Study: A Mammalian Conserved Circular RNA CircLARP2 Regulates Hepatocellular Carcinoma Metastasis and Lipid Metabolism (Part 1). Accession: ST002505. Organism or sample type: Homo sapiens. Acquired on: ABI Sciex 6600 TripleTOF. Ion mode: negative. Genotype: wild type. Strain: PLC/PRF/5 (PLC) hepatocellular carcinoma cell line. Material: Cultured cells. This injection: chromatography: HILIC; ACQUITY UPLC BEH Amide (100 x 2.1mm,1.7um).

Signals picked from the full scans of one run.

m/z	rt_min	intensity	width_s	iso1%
422.150	5.88	2.3e3	4	-
202.071	5.88	1.9e3	6	-
414.277	5.88	1.8e3	3	-
130.087	5.88	1.8e3	6	-
184.061	5.88	1.7e3	6	-
434.213	5.88	1.3e3	6	-
237.048	5.88	1.3e3	8	-
569.368	5.88	1.3e3	8	-
563.222	5.88	1.2e3	5	-
152.033	5.88	1.1e3	13	-
281.111	5.89	6.1e3	4	-
144.067	5.89	3.9e3	6	-
382.137	5.89	2.2e3	5	-
491.233	5.89	1.6e3	9	-
458.186	5.89	1.3e3	4	-
530.257	5.89	1.3e3	5	-
303.052	5.89	1.1e3	12	-
1178.580	5.90	5.8e3	6	55
548.259	5.90	3.2e3	4	-
255.108	5.90	2.9e3	6	-
345.109	5.90	1.9e3	6	-
382.074	5.90	1.6e3	5	-
203.103	5.90	1.3e3	4	-
565.301	5.90	1.1e3	4	-
460.167	5.91	8.6e3	4	-
341.106	5.91	7.5e3	4	19
1047.070	5.91	4.1e3	4	-
358.162	5.91	4.0e3	5	-
1046.816	5.91	3.4e3	4	99
161.058	5.91	2.5e3	4	-
1047.574	5.91	2.5e3	5	-
443.224	5.91	1.7e3	4	-
347.176	5.91	1.7e3	5	-
256.130	5.91	1.4e3	3	-
76.970	5.92	4.2e3	21	-
427.180	5.92	1.6e3	6	-
1046.572	5.92	1.3e3	4	-
302.094	5.92	1.2e3	5	-
242.079	5.94	1.9e3	5	-
356.154	5.94	1.4e3	7	-
329.146	5.94	1.2e3	9	-
246.108	5.95	3.4e3	6	-
540.277	5.95	2.7e3	7	31
797.420	5.95	2.5e3	4	38
356.157	5.95	1.2e3	8	-
501.193	5.96	9.3e3	5	19
540.283	5.96	2.5e3	7	-
787.400	5.96	2.5e3	6	-
309.075	5.96	2.1e3	7	-
671.342	5.96	1.9e3	7	38
131.035	5.96	1.5e3	4	-
336.089	5.96	1.3e3	12	-
102.056	5.97	5.6e3	5	-
445.132	5.97	3.4e3	8	-
402.200	5.97	2.4e3	8	19
418.112	5.97	2.4e3	8	18
228.064	5.97	1.4e3	6	-
388.145	5.97	1.4e3	5	-
171.077	5.99	3.1e3	6	-
414.196	5.99	2.8e3	12	-
138.017	5.99	1.1e3	8	-
717.393	6.00	1.8e3	6	40
333.061	6.01	7.3e3	5	15
200.055	6.01	4.7e3	15	-
571.283	6.01	2.9e3	6	38
241.118	6.01	1.9e3	5	-
547.182	6.01	1.5e3	12	-
232.092	6.01	1.4e3	4	-
992.548	6.01	1.2e3	11	-
281.109	6.03	3.5e3	5	14
428.179	6.03	2.4e3	4	-
465.169	6.03	2.2e3	4	-
473.236	6.03	2.1e3	5	30
227.067	6.03	1.9e3	5	-
683.410	6.03	1.8e3	5	39
197.057	6.03	1.2e3	15	-
305.078	6.04	5.9e3	8	17
249.018	6.04	2.0e3	5	-
194.049	6.04	1.9e3	11	-
189.087	6.04	1.4e3	8	-
345.176	6.04	1.4e3	5	-
680.314	6.05	4.2e3	6	36
127.051	6.05	1.8e3	8	-
468.208	6.05	1.2e3	3	-
171.138	6.05	1.1e3	19	-
145.061	6.07	8.0e3	8	8
265.082	6.07	4.9e3	4	-
191.066	6.07	4.1e3	5	-
544.271	6.07	3.2e3	5	28
332.090	6.07	3.1e3	8	-
351.065	6.07	3.0e3	9	-
286.102	6.07	2.8e3	6	-
121.029	6.07	1.9e3	6	-
712.363	6.07	1.3e3	6	43
540.311	6.08	1.3e3	5	-
175.072	6.09	7.9e3	5	8
362.099	6.09	2.6e3	5	-
615.312	6.09	1.8e3	5	28
167.999	6.09	1.6e3	7	-
343.122	6.09	1.6e3	5	-
613.368	6.09	1.1e3	7	43
418.181	6.10	8.1e3	5	19
275.057	6.10	2.1e3	4	-
302.096	6.10	2.1e3	5	-
189.013	6.10	1.7e3	7	-
983.519	6.12	3.5e3	5	44
203.103	6.12	3.1e3	7	-
398.204	6.12	2.3e3	10	-
377.087	6.12	2.1e3	5	-
460.169	6.12	2.0e3	6	23
321.127	6.12	1.2e3	6	-
645.284	6.13	3.0e3	5	-
573.116	6.13	2.4e3	5	26
404.103	6.13	2.3e3	5	-
727.379	6.13	1.2e3	5	-
447.212	6.14	7.0e3	5	25
446.150	6.14	5.0e3	5	-
377.128	6.14	3.5e3	4	-
299.069	6.14	3.4e3	5	-
627.312	6.14	2.7e3	4	59
479.117	6.14	2.5e3	4	-
228.064	6.14	2.3e3	5	-
352.065	6.14	2.2e3	4	-
188.104	6.14	1.7e3	5	-
347.154	6.14	1.6e3	5	-
218.079	6.14	1.2e3	4	-
248.971	6.14	1.2e3	9	-
447.208	6.16	6.5e3	5	27
548.185	6.16	3.5e3	4	23
487.176	6.16	3.1e3	6	-
507.193	6.16	2.6e3	4	-
443.140	6.16	2.2e3	4	-
116.072	6.16	2.0e3	7	-
414.165	6.16	1.6e3	3	-
497.185	6.16	1.4e3	5	-
343.161	6.16	1.3e3	12	-
526.775	6.16	1.1e3	5	72
404.170	6.17	2.8e3	4	-
269.087	6.17	1.6e3	5	-
116.069	6.17	1.5e3	5	-
248.975	6.17	1.3e3	20	-
259.040	6.17	1.2e3	4	-
384.148	6.17	1.1e3	5	-
291.061	6.18	1.0e4	6	-
315.127	6.18	1.2e3	7	-
192.988	6.18	1.1e3	6	-
410.098	6.19	7.4e3	6	13
258.073	6.19	5.0e3	4	-
201.086	6.19	4.9e3	4	-
292.071	6.19	2.1e3	8	-
365.001	6.19	1.3e3	6	-
503.235	6.19	1.2e3	6	-
573.217	6.20	7.2e3	5	-
152.995	6.20	7.0e3	7	-
421.140	6.20	5.6e3	5	-
131.046	6.20	4.9e3	7	-
331.127	6.20	4.6e3	5	-
319.091	6.20	3.2e3	6	-
216.099	6.20	2.5e3	5	-
330.097	6.20	2.3e3	5	-
429.107	6.20	2.2e3	5	36
381.102	6.20	2.0e3	6	-
761.250	6.20	1.8e3	3	-
386.243	6.20	1.7e3	5	-
241.324	6.20	1.4e3	4	-
402.160	6.20	1.4e3	4	-
253.008	6.20	1.3e3	7	-
258.185	6.20	1.3e3	4	-
528.120	6.20	1.3e3	5	-
1040.321	6.20	1.1e3	5	-
499.182	6.22	6.9e3	6	29
152.997	6.22	6.8e3	6	-
259.129	6.22	5.3e3	4	-
318.096	6.22	4.5e3	7	-
226.048	6.22	4.1e3	6	-
442.121	6.22	3.6e3	5	29
830.319	6.22	3.3e3	4	-
168.043	6.22	3.2e3	5	-
145.099	6.22	2.7e3	9	-
241.094	6.22	2.6e3	6	-
444.213	6.22	2.3e3	3	-
783.222	6.22	1.9e3	3	-
359.126	6.22	1.8e3	5	-
62.963	6.22	1.7e3	5	-
354.073	6.22	1.6e3	6	-
230.018	6.22	1.5e3	4	-
214.048	6.22	1.5e3	4	-
556.271	6.22	1.5e3	4	-
445.215	6.22	1.3e3	3	-
770.301	6.22	1.3e3	3	-
784.457	6.22	1.2e3	7	-
201.053	6.23	6.6e3	4	-
145.013	6.23	5.9e3	5	-
101.024	6.23	5.5e3	5	-
112.040	6.23	3.8e3	9	-
232.095	6.23	3.8e3	8	-
376.159	6.23	2.3e3	4	-
148.062	6.23	1.9e3	5	-
68.050	6.23	1.5e3	3	-
261.052	6.23	1.4e3	6	-
387.187	6.23	1.3e3	8	-
832.307	6.23	1.3e3	4	-
384.189	6.24	7.1e3	9	25
187.109	6.24	5.8e3	6	-
526.120	6.24	4.8e3	6	26
99.044	6.24	4.0e3	4	-
232.092	6.24	3.8e3	6	-
217.002	6.24	2.9e3	37	-
281.087	6.24	1.9e3	9	-
430.229	6.25	3.2e3	7	-
344.113	6.25	3.0e3	9	-
170.047	6.25	2.7e3	11	-
507.148	6.25	2.6e3	5	-
157.123	6.25	2.3e3	58	-
374.168	6.25	2.1e3	7	-
558.251	6.25	1.3e3	4	-
1105.608	6.25	1.3e3	6	53
289.104	6.26	7.3e3	11	-
566.295	6.26	2.4e3	6	-
507.154	6.26	1.4e3	6	-
399.200	6.26	1.3e3	3	-
151.051	6.27	8.6e3	10	-
201.050	6.27	7.6e3	5	-
229.027	6.27	7.5e3	6	-
203.049	6.27	7.0e3	8	-
125.071	6.27	6.0e3	6	-
355.196	6.27	2.7e3	7	-
522.196	6.27	1.6e3	6	-
259.130	6.28	5.8e3	4	16
157.061	6.28	3.9e3	10	-
539.049	6.28	2.2e3	3	-
190.016	6.28	2.0e3	7	-
302.960	6.28	1.5e3	7	-
715.351	6.28	1.5e3	6	-
577.006	6.28	1.5e3	5	-
566.209	6.28	1.1e3	9	-
408.133	6.30	4.1e3	3	-
529.156	6.30	1.2e3	5	-
218.079	6.31	5.3e3	4	-
283.030	6.31	3.9e3	7	-
630.139	6.31	2.6e3	3	-
358.172	6.31	2.6e3	6	-
481.115	6.31	2.6e3	3	-
303.130	6.31	2.3e3	6	-
443.143	6.31	2.0e3	5	-
373.185	6.31	2.0e3	4	-
623.098	6.31	1.6e3	4	-
269.022	6.32	8.8e3	8	12
807.412	6.32	8.5e3	5	37
202.081	6.32	8.0e3	4	-
418.188	6.32	5.5e3	10	-
369.177	6.32	4.6e3	6	22
355.234	6.32	3.2e3	4	-
291.097	6.32	3.2e3	6	-
607.289	6.32	2.5e3	9	46
148.061	6.32	2.3e3	6	-
381.107	6.32	2.1e3	8	-
751.378	6.32	2.1e3	4	-
393.160	6.32	1.7e3	3	-
268.105	6.32	1.6e3	6	-
220.081	6.32	1.5e3	10	-
669.400	6.32	1.2e3	4	-
277.141	6.32	1.2e3	4	-
265.146	6.32	1.1e3	5	-
159.029	6.33	9.6e3	5	-
87.008	6.33	9.4e3	4	-
225.099	6.33	8.0e3	6	-
244.165	6.33	7.9e3	4	-
227.105	6.33	7.8e3	5	-
174.088	6.33	7.8e3	4	-
535.242	6.33	6.4e3	3	22
310.109	6.33	6.4e3	6	-
531.291	6.33	5.3e3	4	28
162.077	6.33	4.8e3	6	-
282.064	6.33	4.8e3	4	-
359.195	6.33	4.7e3	4	-
344.103	6.33	4.6e3	5	-
341.091	6.33	4.3e3	4	-
429.207	6.33	4.2e3	4	-
757.300	6.33	3.8e3	4	-
444.257	6.33	3.8e3	5	-
272.122	6.33	3.5e3	4	-
193.035	6.33	3.0e3	6	-
333.144	6.33	2.8e3	4	-
329.146	6.33	2.5e3	3	-
379.080	6.33	2.5e3	5	-
502.231	6.33	2.4e3	4	-
544.161	6.33	2.3e3	3	-
67.029	6.33	2.3e3	4	-
385.117	6.33	2.2e3	6	-
280.101	6.33	2.1e3	5	-
284.097	6.33	2.1e3	4	-
372.226	6.33	2.0e3	4	-
633.314	6.33	1.9e3	4	33
547.172	6.33	1.8e3	4	-
444.150	6.33	1.7e3	4	-
559.102	6.33	1.5e3	4	-
612.142	6.33	1.4e3	4	-
503.231	6.33	1.4e3	4	-
225.029	6.33	1.4e3	8	-
414.247	6.33	1.4e3	7	-
516.235	6.33	1.4e3	9	-
469.237	6.33	1.3e3	8	-
649.313	6.33	1.3e3	4	-
346.166	6.33	1.2e3	4	-
670.400	6.33	1.2e3	3	-
342.162	6.33	1.2e3	6	-
217.029	6.34	1.0e4	6	-
125.024	6.34	8.6e3	4	-
110.072	6.34	8.4e3	5	-
136.050	6.34	8.2e3	3	-
377.086	6.34	7.0e3	6	-
496.176	6.34	5.7e3	4	-
261.059	6.34	4.6e3	3	-
598.216	6.34	4.6e3	4	56
196.054	6.34	3.7e3	4	-
351.141	6.34	3.6e3	4	-
519.231	6.34	3.1e3	4	-
129.019	6.34	3.1e3	4	-
419.187	6.34	3.0e3	3	-
386.239	6.34	2.8e3	5	-
209.093	6.34	2.7e3	4	-
153.585	6.34	2.7e3	5	-
701.870	6.34	2.7e3	4	-
732.352	6.34	2.5e3	4	-
401.202	6.34	2.3e3	6	-
147.028	6.34	2.2e3	4	-
471.217	6.34	1.8e3	10	-
329.216	6.34	1.7e3	6	-
85.030	6.34	1.6e3	4	-
618.301	6.34	1.5e3	4	-
594.273	6.34	1.5e3	7	-
346.123	6.34	1.4e3	4	-
920.471	6.34	1.4e3	8	-
130.052	6.34	1.3e3	7	-
471.293	6.34	1.2e3	7	-
700.335	6.36	6.9e3	5	-
178.502	6.36	6.6e3	5	-
365.049	6.36	3.4e3	5	-
71.014	6.36	3.3e3	5	-
176.043	6.36	3.0e3	5	-
400.184	6.36	2.6e3	9	-
315.199	6.36	2.4e3	3	-
315.162	6.36	2.2e3	5	-
81.045	6.36	2.0e3	4	-
97.028	6.36	1.9e3	5	-
335.073	6.36	1.9e3	10	-
596.271	6.36	1.6e3	4	-
920.488	6.36	1.5e3	8	52
173.093	6.36	1.2e3	6	-
221.013	6.36	1.1e3	7	-
115.002	6.37	4.7e3	3	-
88.040	6.37	1.6e3	3	-
62.963	6.38	4.0e3	4	-
305.062	6.38	2.8e3	4	-
390.030	6.38	1.2e3	7	-
825.483	6.39	6.2e3	4	43
484.141	6.39	5.4e3	5	29
313.150	6.39	4.6e3	4	-
482.145	6.39	4.4e3	3	-
311.040	6.39	4.3e3	4	-
835.398	6.39	3.2e3	6	-
402.101	6.39	1.6e3	5	-
389.034	6.39	1.2e3	3	-
501.310	6.39	1.2e3	7	-
213.381	6.40	8.4e3	5	-
473.278	6.40	6.2e3	5	-
275.087	6.40	3.5e3	4	-
835.374	6.40	2.7e3	5	31
484.076	6.40	2.4e3	5	-
546.151	6.40	1.8e3	3	-
919.155	6.40	1.8e3	3	-
346.160	6.40	1.5e3	4	-
927.192	6.40	1.4e3	4	-
743.093	6.40	1.4e3	4	-
467.061	6.41	8.6e3	5	16
259.091	6.41	7.9e3	5	-
1162.196	6.41	7.5e3	4	-
941.143	6.41	4.3e3	3	-
557.173	6.41	3.9e3	6	-
903.169	6.41	3.1e3	5	-
474.273	6.41	2.0e3	5	-
302.133	6.41	1.8e3	3	-
444.215	6.41	1.4e3	6	-
225.020	6.42	4.8e3	4	-
295.099	6.42	4.5e3	3	-
389.202	6.42	1.1e3	4	-
236.032	6.43	3.6e3	9	-
365.052	6.43	2.7e3	11	-
645.200	6.43	2.3e3	4	-
430.072	6.43	1.2e3	6	-
371.200	6.43	1.1e3	5	-
245.078	6.44	6.1e3	4	-
340.042	6.44	1.9e3	4	-
628.140	6.44	1.7e3	6	-
434.200	6.46	4.7e3	4	-
299.025	6.46	4.1e3	8	-
99.007	6.46	2.9e3	12	-
162.022	6.46	2.0e3	5	19
407.076	6.46	1.5e3	5	-
